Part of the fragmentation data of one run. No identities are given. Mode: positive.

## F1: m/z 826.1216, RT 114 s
#m/z	Int.
118.0629	3
130.0658	4
146.0596	5
188.0709	36
188.1208	2
189.0787	3
205.0982	14
475.0124	2
621.9481	2
622.0297	100
623.0309	18
624.0323	4
647.6245	2

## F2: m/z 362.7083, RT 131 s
#m/z	Int.
84.0449	30
84.0798	32
127.0840	84
128.1119	36
141.1019	41
143.1171	100
155.0831	82
171.1150	34
175.1197	46
212.1355	48
226.1215	61
247.0887	30
249.1476	36
255.1455	68
269.1572	41
312.1674	67
329.1928	42
340.2013	30

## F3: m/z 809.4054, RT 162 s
#m/z	Int.
86.0982	25
129.1018	18
171.0768	25
183.1491	37
187.1082	27
199.1133	18
320.1848	19
355.1923	24
415.2265	20
416.2298	33
435.2264	17
447.2133	20
513.2498	27
516.2593	17
698.8842	17
773.7023	22
806.9518	20
809.3944	100

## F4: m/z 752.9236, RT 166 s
#m/z	Int.
171.0767	17
186.1250	22
215.1379	100
227.1042	25
260.1184	17
270.1812	22
273.1594	18
284.2046	17
284.9919	16
286.1323	16
344.1840	45
415.2380	25
453.2440	22
460.1235	16
588.3029	49
653.3618	50
654.3669	27
655.3723	24

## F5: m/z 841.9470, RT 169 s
#m/z	Int.
173.0880	15
211.1474	12
247.1390	14
267.1178	13
415.2347	26
422.2035	100
423.2062	22
424.2102	12
527.2476	13
535.2875	68
536.2972	28
537.3005	19
539.2853	14
575.3148	23
575.8110	13
644.0219	19
746.0872	13
838.9431	13

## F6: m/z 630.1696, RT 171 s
#m/z	Int.
85.0281	9
129.0542	15
129.1019	11
153.0179	10
193.0096	9
301.0704	13
303.0847	100
304.0880	9
325.0734	28
331.1007	54
332.1015	9
401.0792	12
419.0673	16
476.1138	45
476.2213	9
477.1227	8
483.1088	17
487.1187	13

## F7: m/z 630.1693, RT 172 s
#m/z	Int.
85.0287	16
120.0798	8
153.0156	17
244.0918	8
301.0721	14
303.0845	100
304.0913	19
325.0716	29
331.0984	56
401.0932	11
402.0791	7
476.1098	40
482.1005	7
483.1083	20
484.1180	8
487.1198	17
503.0793	11
627.3151	8

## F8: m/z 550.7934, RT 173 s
#m/z	Int.
120.0802	10
136.0716	10
166.0877	11
217.1308	13
230.1129	100
247.1416	8
252.1357	12
261.1610	8
269.1595	14
337.2199	44
338.2343	11
365.2284	22
399.2061	18
496.2895	9
507.2818	9
519.3096	13
529.2963	9
549.2922	10

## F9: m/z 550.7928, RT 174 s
#m/z	Int.
84.0442	43
86.0942	36
110.0723	31
115.0847	22
136.0793	24
138.1253	19
183.1458	27
211.1444	33
217.1343	44
218.1381	24
230.1141	100
235.1450	51
284.1589	22
337.2247	40
349.2334	18
365.2136	47
366.2249	25
442.9772	20

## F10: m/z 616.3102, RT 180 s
#m/z	Int.
103.0556	100
175.1289	54
181.0938	43
187.1117	47
211.1509	50
224.1006	53
284.1397	43
334.1662	51
417.2130	66
464.2774	45
485.9341	44
495.0098	45
500.2685	48
515.2917	56
517.2118	44
518.8698	47
538.7259	65
613.3365	57

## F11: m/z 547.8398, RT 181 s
#m/z	Int.
86.0972	100
157.0836	14
190.0284	16
192.1339	14
231.1720	48
232.1741	23
303.9690	14
313.6985	13
328.6935	15
362.2183	38
373.1406	19
376.2161	88
377.2227	22
425.4997	19
432.7537	17
432.7781	20
489.1246	23
500.1623	18

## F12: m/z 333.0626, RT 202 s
#m/z	Int.
84.9630	7
109.0487	6
130.0649	11
152.0634	8
170.0631	9
193.0688	10
225.0423	9
225.8575	7
226.0809	8
240.0096	8
247.0707	9
251.1511	7
252.9443	9
253.0827	7
262.1700	13
267.0155	7
287.0183	9
333.0636	100

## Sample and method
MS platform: maXis
Sample: strain: Propionibacterium acnes HL013PA1; time: 72 h anaerobic incubation; run type: medium control; medium: fecal culture medium with bile salts; method: polar C18 reverse phase, positive ESI, maXis Q-ToF; extract: methanol
Project: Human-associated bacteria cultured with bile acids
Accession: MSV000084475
